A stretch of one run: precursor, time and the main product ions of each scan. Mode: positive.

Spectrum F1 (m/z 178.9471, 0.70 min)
++++, over 50% | 101.0045,105.0663
+++, 20 to 50% | 107.9584,171.0137

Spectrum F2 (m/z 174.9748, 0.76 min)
++++, over 50% | 156.9666,174.9767
+++, 20 to 50% | 72.0286,119.9565,120.9517,138.9507,146.0989,167.9484
++, 5 to 20% | 116.0069

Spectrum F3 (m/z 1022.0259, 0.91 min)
++++, over 50% | 944.0020
+++, 20 to 50% | 101.0045,107.9645,534.1528,729.6620,736.7598,751.7512,777.5515,944.9813,1008.3087
++, 5 to 20% | 457.6782,687.1447,946.4846,947.1521,949.2788
+, up to 5% | 855.2053

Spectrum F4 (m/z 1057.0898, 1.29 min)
++++, over 50% | 136.0727
+++, 20 to 50% | 183.9917,432.4008,584.0982,646.7245,677.7143,689.8198,763.8884,884.1305,923.0163,932.9354,943.9937,966.8130,1037.9575
++, 5 to 20% | 439.8116,542.3916,566.7905,744.9086,799.4269,848.9728,945.0243,946.3637

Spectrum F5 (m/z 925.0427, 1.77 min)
++++, over 50% | 922.0132
+++, 20 to 50% | 923.0159
++, 5 to 20% | 175.9947,212.9190,238.9659,248.9254,291.9313,320.9055,335.9867,353.9323,420.1102,500.9856,549.1658,565.9528,574.9846,677.9799,678.9653,789.9960,790.9887,892.8567,921.8841,922.1287

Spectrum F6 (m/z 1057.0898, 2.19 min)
++++, over 50% | 136.0712,943.9714,945.0018
+++, 20 to 50% | 63.9306,117.0965,135.9238,252.1644,479.8268,543.9459,549.0267,623.7558,708.8150,741.1547,785.6717,839.9391,846.9101,902.1298,924.5655,945.9664,946.0175,955.6631,1040.9548

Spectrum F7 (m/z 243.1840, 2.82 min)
++++, over 50% | 102.0922,123.1171
+++, 20 to 50% | 94.0333,128.1081,143.8583
++, 5 to 20% | 54.9008,118.8973,120.9439,124.1230,138.1323,143.0716,156.1787,162.9692,167.0778,168.0749,170.9695,184.1671,196.0983

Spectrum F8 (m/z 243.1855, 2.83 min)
++++, over 50% | 102.0913
+++, 20 to 50% | 89.1217,123.1145,196.1138
++, 5 to 20% | 91.0542,96.0903,101.0217,102.0626,103.0967,103.9026,117.0016,124.1185,128.0586,128.0986,133.0730,145.0448,167.0701,169.0776,184.1644,193.9886,197.1142,241.1401

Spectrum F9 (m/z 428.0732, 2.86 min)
++++, over 50% | 126.0112
+++, 20 to 50% | 117.0015,119.0535,121.0752,127.0402,155.0018,175.0480,181.0472,208.0392,216.0495,220.0376,224.9867,253.9909,270.9955,278.0290,281.2408,308.9022,324.3170,341.2313
++, 5 to 20% | 108.0452,209.0451,229.1224

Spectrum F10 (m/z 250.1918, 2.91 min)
++++, over 50% | 116.1061,171.0978
+++, 20 to 50% | 75.1047,87.9905,93.0804,101.0258,101.9622,102.0245,102.0902,104.9644,105.0725,107.0258,122.0496,123.1125,142.1257,144.9946,152.8660,175.1035,198.9263
++, 5 to 20% | 93.0420,148.8763,180.9162

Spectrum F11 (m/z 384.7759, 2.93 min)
++++, over 50% | 102.0936,123.1136,202.1093,224.1334
+++, 20 to 50% | 95.0823,128.1059,145.0465,166.0298,166.1581,183.0964,204.0681,224.1666,234.1752,269.0593,270.1410,280.1538,282.7951,284.1791,299.0958,302.1844,315.2204,342.1431

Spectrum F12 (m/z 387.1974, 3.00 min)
++++, over 50% | 224.1287
+++, 20 to 50% | 120.0832,122.0937,137.8309,140.0644,145.0451,148.0762,162.0940,180.1072,192.1002,195.1160,212.1310,221.0993,224.9216,225.1126,227.9615,281.0812,282.8893,293.2393,309.1758,359.1984,360.2117

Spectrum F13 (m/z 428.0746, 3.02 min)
++++, over 50% | 126.0113,133.0381,163.0493,219.0383
+++, 20 to 50% | 88.8853,111.0251,121.0777,123.1178,125.0229,127.0630,128.1151,142.0079,147.0503,149.0744,160.0380,175.0513,177.0242,181.0369,195.0661,225.9987,237.0494,253.9968

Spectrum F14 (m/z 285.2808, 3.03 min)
++++, over 50% | 145.0503,202.1096
+++, 20 to 50% | 102.0950,121.0974,123.1119
++, 5 to 20% | 81.9915,91.9683,98.0593,99.0383,101.0239,106.9065,121.0645,147.0535,157.1057,170.1848,183.1102,228.1179,229.1200,253.1517,265.9024
+, up to 5% | 168.9279,222.9767

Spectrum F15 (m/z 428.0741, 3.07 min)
++++, over 50% | 116.0262,119.0231,119.0601,143.0977,145.0555,156.1040,165.0643,166.0289,191.0419,203.0968,208.0945,218.0199,219.0320,237.0484,243.8550,245.1465,252.9801,253.0250
+++, 20 to 50% | 92.0463,125.0071,175.0507,284.1857

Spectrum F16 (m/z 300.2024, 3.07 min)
++++, over 50% | 115.0424,145.0475,202.1087
+++, 20 to 50% | 93.0631,99.0458,102.0897,111.0994,146.1134,159.0562,168.1187,178.0496
++, 5 to 20% | 53.0366,103.0947,123.1147,124.1140,145.0256,146.0539,194.9127,202.0798,202.9408,203.0996,216.1170

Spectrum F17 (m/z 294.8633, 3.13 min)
++++, over 50% | 123.1171,145.0500,159.0703,202.1054
+++, 20 to 50% | 95.0853,97.9902,99.0411,100.0519,102.0910,115.0384,117.9984,126.0508,128.1104,144.8197,145.1073,165.0594,170.9228,171.0243,216.1185,229.0835,234.9496,245.1499

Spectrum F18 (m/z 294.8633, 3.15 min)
++++, over 50% | 102.0912
+++, 20 to 50% | 96.0767,115.0487,145.0474,159.0699,172.0697,193.0530,216.1176,237.9183,248.9415,250.9049,278.9096
++, 5 to 20% | 101.0218,116.0414,123.1162,128.0992,184.1619,201.8594,202.1085,216.9489,231.0156,238.0288

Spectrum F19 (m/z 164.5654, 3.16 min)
++++, over 50% | 78.0428,110.0155,111.9845,122.9948,137.0445,147.0461,154.0273

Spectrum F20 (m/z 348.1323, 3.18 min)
++++, over 50% | 123.1140,148.0615
+++, 20 to 50% | 46.9039,91.8747,143.0939,156.1017,159.0658,166.1557,178.0737,181.0475,202.0998,203.1141,216.0900,216.1224,245.1469
++, 5 to 20% | 105.9373,129.0471,190.0834,191.0257,204.9022,218.1437,324.1060

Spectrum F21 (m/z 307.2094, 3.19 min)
++++, over 50% | 116.1066,202.1066
+++, 20 to 50% | 99.0427,101.0225,115.0373,123.1175,145.0491,146.0510,159.0690,216.1248
++, 5 to 20% | 88.0783,100.0479,102.0934,116.0392,117.1115,121.0996,128.1076,162.0729,170.1041,200.1353,246.1263,272.0714

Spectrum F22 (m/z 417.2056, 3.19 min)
++++, over 50% | 130.0650,202.1064,224.1274
+++, 20 to 50% | 76.9617,89.9995,115.0423,120.0787,131.0649,132.0808,145.0449,147.0654,162.0841,180.1006,192.1012,193.1165,195.0297,220.9778,225.1429,291.9657,304.1010,341.1876,356.9496

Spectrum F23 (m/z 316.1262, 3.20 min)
++++, over 50% | 211.1051,267.0132
+++, 20 to 50% | 98.9996,121.1038,170.0211,180.9109,184.9866,190.0998,195.8645,226.1259,237.0104,238.1117,253.1514,260.0529,260.0623
++, 5 to 20% | 192.8345,239.0924

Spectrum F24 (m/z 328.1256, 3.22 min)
++++, over 50% | 271.0620,273.0569
+++, 20 to 50% | 123.1210,143.0898,145.0520,193.0490,196.0342,202.1080,203.1195,209.2092,228.1293,272.0597,299.0716
++, 5 to 20% | 118.0567,134.9461,147.0773,176.8830,216.1227,217.1275,228.0176,235.0836,323.2248

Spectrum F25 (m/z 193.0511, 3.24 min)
++++, over 50% | 91.0548,119.0493,147.0420,148.0438,164.0489,193.0521
+++, 20 to 50% | 66.9297,79.9639,103.0500,107.0792,116.9478,118.0654,121.0271,134.9392,134.9785,149.0442,151.9101,153.0111,173.0499,184.0024,189.0200
++, 5 to 20% | 118.0402

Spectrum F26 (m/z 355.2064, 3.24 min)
++++, over 50% | 144.0804
+++, 20 to 50% | 115.0592,157.8621,201.8281,201.9978,202.1025,224.1219,260.0022,355.2032
++, 5 to 20% | 106.0622,127.0537,134.0990,145.0794,159.0346,184.1023,184.9973,194.1189,212.1273,249.0135,266.9707,326.1837,337.1992

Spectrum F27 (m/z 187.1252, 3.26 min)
++++, over 50% | 187.1249
+++, 20 to 50% | 61.0733,61.0842,91.0524,115.0539,117.0711,118.8605,127.0516,128.0642,130.0687,143.0694,144.0770,147.0405,164.0560,165.0468,171.0922,172.1035,176.0081
++, 5 to 20% | 112.0856,118.0395,118.0663,163.0393

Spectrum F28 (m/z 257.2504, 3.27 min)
++++, over 50% | 129.0219
+++, 20 to 50% | 113.9981,199.0333
++, 5 to 20% | 115.9941,119.0645,119.8999,119.9348,129.9553,130.0242,131.0011,131.0179,154.9970,157.0081,171.0503,184.1132,185.1165,189.0776,198.0459,201.0305,213.0790,217.0532,235.9299

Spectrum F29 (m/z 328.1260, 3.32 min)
++++, over 50% | 271.0620
+++, 20 to 50% | 193.0478,200.0284,272.0639,273.0581,297.0757
++, 5 to 20% | 66.9314,116.1035,145.0521,164.0486,170.0263,195.0992,211.0964,216.0615,216.9753,233.9562,236.0890,243.0649,246.0420,273.8603,274.0580,299.0766

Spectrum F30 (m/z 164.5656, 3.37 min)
++++, over 50% | 101.1078,115.0487,137.0359,142.0380
+++, 20 to 50% | 102.1089,112.9893,117.0728,132.9652,133.0134,133.0364,138.0455,139.0532,140.0572,149.0223,151.0235,154.0396,155.0516,163.0455

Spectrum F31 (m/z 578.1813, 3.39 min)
++++, over 50% | 299.0973,342.1406,386.1288
+++, 20 to 50% | 300.0997,343.1435
++, 5 to 20% | 120.0439,142.8790,145.0953,155.0640,281.8123,285.0858,297.2128,301.1108,322.1335,340.1334,343.0749,366.7782,368.1135,368.1526,369.1211,387.1319,388.1350

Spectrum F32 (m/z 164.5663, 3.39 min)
++++, over 50% | 65.0125,91.0543,99.9266,137.0410,138.0463,139.0486,142.0452,147.0437
+++, 20 to 50% | 102.0567,114.9484,119.0565

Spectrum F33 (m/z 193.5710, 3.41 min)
++++, over 50% | 107.0280,119.0514,132.0227,136.0535,141.0505,149.0421,172.0451,180.0363
+++, 20 to 50% | 85.0249,116.0483,120.0394,122.0437,127.0380,129.9983,135.0460,135.8842,146.0424,155.0656,161.0868,163.0403,191.0379

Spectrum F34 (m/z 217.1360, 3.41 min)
++++, over 50% | 75.9817,101.9460,150.0076
+++, 20 to 50% | 161.9696

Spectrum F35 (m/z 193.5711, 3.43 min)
++++, over 50% | 95.0337,118.1496,119.0469,124.0341,125.0417,135.0426,147.0458,161.0202,163.0561,170.0415,173.0811,179.0308,181.0486,183.0477
+++, 20 to 50% | 64.0324,94.0236,132.0257,165.0335,172.0418,186.8860

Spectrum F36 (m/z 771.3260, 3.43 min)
++++, over 50% | 353.1826
+++, 20 to 50% | 354.1913,417.1177
++, 5 to 20% | 132.9833,197.1139,199.0523,306.0193,349.7209,354.1454,354.9624,355.1945,413.2243,413.2641,415.1056,416.1256,418.1093,419.1106,437.1394,473.9624,499.0180,705.9073,719.8834

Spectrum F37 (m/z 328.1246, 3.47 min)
++++, over 50% | 193.0519,271.0630
+++, 20 to 50% | 228.0218,235.0855,272.0635,273.0580,297.0737
++, 5 to 20% | 89.0954,99.1164,123.1190,133.9354,159.0622,173.0185,194.0596,200.0212,202.0229,209.0827,236.8999,241.0041,270.0462,295.0719,299.0753

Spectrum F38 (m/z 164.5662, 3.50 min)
++++, over 50% | 101.1077
+++, 20 to 50% | 81.0067,83.0291,90.0467,94.9369,99.0966,113.0337,123.9945,137.0401,138.0318,139.0465,142.0380,163.0455
++, 5 to 20% | 75.9436,96.1138,111.9129,114.0337,122.0958,124.1342

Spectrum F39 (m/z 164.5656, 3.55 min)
++++, over 50% | 45.9141,55.9395,98.0158,101.1099,107.0793,109.0074,112.0245,113.0386,114.0462,137.0410,138.0363
+++, 20 to 50% | 97.9862,99.9882,103.1109,106.0622,122.1024,122.9263,125.0939,139.0540,149.0075

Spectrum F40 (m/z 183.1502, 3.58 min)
++++, over 50% | 98.9830,99.9205,101.1037,169.0518
+++, 20 to 50% | 44.9268,50.0407,88.9752,90.0315,99.0827,125.0272,135.8842,138.0294,152.9472,164.0534,165.0568,171.0737
++, 5 to 20% | 174.9718

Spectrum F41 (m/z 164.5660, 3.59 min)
++++, over 50% | 101.1068,114.0472,137.0421,138.0464,139.0460
+++, 20 to 50% | 52.0772,79.0783,80.0458,100.1116,102.1069,105.9967,107.0774,109.0158,111.0219,112.0372,115.9492,120.0220,122.1002,124.9827,141.0535,142.0400,151.0113

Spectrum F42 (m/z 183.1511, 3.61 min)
++++, over 50% | 98.9837,101.1067,164.0484
+++, 20 to 50% | 65.8933,98.0138,99.0927,99.9444,100.9298,102.1090,114.9654,125.9882,139.0392,141.0601,149.0100,156.9683,162.9134,165.0543,166.0556,169.0699,174.0070,175.0114
++, 5 to 20% | 118.9451

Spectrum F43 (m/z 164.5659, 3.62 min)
++++, over 50% | 101.1101,109.0864,113.0401,137.0403,139.0375,142.0380
+++, 20 to 50% | 64.9066,92.1305,99.0926,114.0520,115.0486,123.9900,136.1651,138.0479,139.0604,140.0410,140.0572,141.0293,147.0026,156.0564,157.1154

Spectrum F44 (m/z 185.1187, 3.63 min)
++++, over 50% | 101.1086,164.0482
+++, 20 to 50% | 98.9858,99.0906,165.0536,174.0096
++, 5 to 20% | 66.0258,94.0295,97.1272,98.9599,99.0669,117.9271,126.9663,137.0386,138.0430,139.0321,142.0427,150.9746,151.9642,166.0402,168.0569,173.0132

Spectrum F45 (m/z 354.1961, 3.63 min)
++++, over 50% | 144.0823,145.0807,339.1699
+++, 20 to 50% | 103.0523,119.0775,127.0067,145.0641,154.1680,157.0106,160.0705,162.0902,207.1332,222.9169,226.1419,243.0788,266.0630,267.0826,292.1276,294.1462,321.1679,340.1736,341.1684

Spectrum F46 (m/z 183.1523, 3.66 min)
++++, over 50% | 164.0481
+++, 20 to 50% | 101.1063,125.9881,137.0392,165.0554
++, 5 to 20% | 102.1029,111.0135,116.1206,117.8384,125.1006,126.9685,129.0605,129.9734,143.0288,152.0451,153.0801,155.9947,166.0760,167.0393,167.0573,173.0124,174.0056

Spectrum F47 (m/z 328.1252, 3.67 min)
++++, over 50% | 271.0613
+++, 20 to 50% | 228.0234,272.0652,273.0587
++, 5 to 20% | 73.0321,164.0469,193.0512,194.0544,200.0254,208.0996,229.0299,254.0392,268.9843,269.0464,297.0763,299.0753
+, up to 5% | 134.0852,155.0144,192.0487,198.8927,202.0244,210.1028

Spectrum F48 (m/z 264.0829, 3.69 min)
++++, over 50% | 168.0690,183.0912
+++, 20 to 50% | 131.9596,141.0559,167.0625,169.0674,181.0794,182.0810,214.0738,230.0485
++, 5 to 20% | 120.9800,129.0742,154.0717,184.0565,184.0998,185.0922,198.0796,199.0809,201.0487,207.0216,228.9781,229.0504

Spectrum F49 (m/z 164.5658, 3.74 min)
++++, over 50% | 101.1074,137.0382,138.0441
+++, 20 to 50% | 99.0937,104.9155,114.0439,122.0936,125.9897,139.0460,143.0357,149.0156,150.0101
++, 5 to 20% | 62.9509,102.8867,106.0619,113.0368,128.0537,136.0444,154.0253

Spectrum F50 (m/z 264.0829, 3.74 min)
++++, over 50% | 168.0705,182.0817,183.0899
+++, 20 to 50% | 122.0584,125.0181,128.0541,129.0653,134.0368,137.0142,141.0742,156.0775,164.0458,167.9383,169.0673,172.9898,191.0677,192.0798,198.9250,201.0454,219.0588,233.1379,264.0798

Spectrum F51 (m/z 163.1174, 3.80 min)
++++, over 50% | 137.0388,139.0533
+++, 20 to 50% | 98.9659,99.0946,101.1082,115.0431,128.9950,138.0408,143.0354,143.0487
++, 5 to 20% | 96.8665,100.0957,102.1130,114.0381,116.0435,118.0384,130.9829,141.0388,155.8581

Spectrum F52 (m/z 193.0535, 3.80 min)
++++, over 50% | 114.0368,133.0984,137.0375,147.0220,150.0955,164.0560,165.0517,172.0530,173.0003,181.0902
+++, 20 to 50% | 136.1117

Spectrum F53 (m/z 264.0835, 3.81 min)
++++, over 50% | 168.0676,183.0919
+++, 20 to 50% | 181.0777,182.0834
++, 5 to 20% | 61.9412,98.0060,122.0563,125.0155,137.0190,154.0636,169.0666,184.0749,184.0959,191.0650,198.0834,199.0858,200.0060,201.0522,219.0560,230.0465,232.0151,235.0810

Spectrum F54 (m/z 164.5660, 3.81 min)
++++, over 50% | 99.0912,113.0396,114.0386,137.0377,138.0459
+++, 20 to 50% | 68.8947,87.0540,94.9660,101.1068,110.1367,111.9930,125.9825,127.0225,130.0484,134.0370,140.0455,159.1177

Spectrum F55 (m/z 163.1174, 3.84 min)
++++, over 50% | 137.0398,138.0459
+++, 20 to 50% | 54.9437,80.0655,98.0159,99.0175,99.0963,101.1095,139.0536,142.0377,148.9994,149.0175,157.9724
++, 5 to 20% | 72.0608,112.0246,114.0439,115.0467,120.0767,141.9030,146.8339

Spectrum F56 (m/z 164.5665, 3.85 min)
++++, over 50% | 137.0379,138.0465
+++, 20 to 50% | 101.1085,112.0302,114.0449,139.0501,140.0471
++, 5 to 20% | 86.0134,99.0888,110.0113,113.0372,115.0038,115.0388,116.1486,125.9878,138.9594,142.0404,149.0204,150.0066,156.0595,156.1166,163.0359

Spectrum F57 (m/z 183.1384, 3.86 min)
++++, over 50% | 164.0467
+++, 20 to 50% | 101.1085
++, 5 to 20% | 47.9125,58.9869,79.0464,92.1018,98.9619,99.0867,100.9298,106.9640,107.0505,116.9694,127.0942,139.0016,140.0572,152.0648,165.0545,166.0684,169.0466,174.0228,176.0107,181.0688

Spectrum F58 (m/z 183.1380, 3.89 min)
++++, over 50% | 101.1077,164.0509
+++, 20 to 50% | 73.0917,100.0977,101.9521,114.0411,115.0571,121.1016,124.9270,137.0398,138.0529,140.0525,147.0002,165.0608,167.0008,167.0716,168.8345,173.0139,174.0044,174.9192,180.0843,181.0876

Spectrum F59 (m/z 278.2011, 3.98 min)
++++, over 50% | 111.0680
+++, 20 to 50% | 137.0825,152.1046,276.1812
++, 5 to 20% | 93.9447,103.0524,111.0052,111.1206,119.0233,134.0971,135.1026,136.0746,150.0877,151.0985,152.1288,182.1552,209.1294,220.1148,234.1755,261.1624,263.1750,278.1992

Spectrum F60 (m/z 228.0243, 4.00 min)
++++, over 50% | 164.0503,193.0526
+++, 20 to 50% | 165.0568,200.0248
++, 5 to 20% | 93.0192,100.0202,106.8716,109.9907,114.0417,125.9888,137.0391,138.0445,139.1168,140.0504,151.0067,166.0630,174.0105,175.0459,176.0084,194.0536,194.0889,202.0227

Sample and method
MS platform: maXis
Extract: methanol
Run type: standard
Dose: 10 µM
Data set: NIH Pharmacologically Active Library
